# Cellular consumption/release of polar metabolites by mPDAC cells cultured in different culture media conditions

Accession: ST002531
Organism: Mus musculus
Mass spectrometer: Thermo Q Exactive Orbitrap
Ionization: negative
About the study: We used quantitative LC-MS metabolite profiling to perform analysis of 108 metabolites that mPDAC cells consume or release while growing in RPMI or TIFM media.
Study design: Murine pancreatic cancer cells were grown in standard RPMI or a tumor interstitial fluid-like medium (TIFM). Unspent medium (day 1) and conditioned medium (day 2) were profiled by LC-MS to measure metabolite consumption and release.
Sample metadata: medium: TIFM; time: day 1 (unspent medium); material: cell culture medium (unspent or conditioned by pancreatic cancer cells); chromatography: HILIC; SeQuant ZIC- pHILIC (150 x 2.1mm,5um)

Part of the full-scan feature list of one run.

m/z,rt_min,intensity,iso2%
80.141,1.97,8.1e4,-
99.418,1.97,7.6e4,-
74.215,1.97,7.1e4,-
150.205,1.97,7.0e4,-
87.592,1.97,6.5e4,-
269.124,1.99,2.0e5,-
401.312,1.99,2.0e5,-
159.415,1.99,1.8e5,-
449.153,1.99,1.8e5,-
640.407,1.99,1.6e5,-
232.614,1.99,1.4e5,-
586.768,1.99,1.3e5,-
184.704,1.99,1.1e5,-
227.529,1.99,1.1e5,-
192.244,1.99,1.0e5,-
395.754,1.99,1.0e5,-
874.658,1.99,1.0e5,-
256.745,1.99,8.9e4,-
121.884,1.99,8.8e4,-
88.775,1.99,8.8e4,-
74.844,1.99,8.2e4,-
79.106,1.99,8.2e4,-
155.718,1.99,7.9e4,-
140.835,1.99,7.9e4,-
82.637,1.99,7.5e4,-
320.559,1.99,7.5e4,-
149.318,1.99,6.1e4,-
75.477,1.99,6.1e4,-
271.289,2.01,2.2e5,-
684.554,2.01,2.1e5,-
457.230,2.01,1.9e5,-
269.214,2.01,1.3e5,-
206.165,2.01,1.3e5,-
384.526,2.01,1.2e5,-
753.681,2.01,1.2e5,-
211.733,2.01,1.2e5,-
283.113,2.01,1.2e5,-
436.949,2.01,1.2e5,-
586.760,2.01,1.2e5,-
687.559,2.01,1.1e5,-
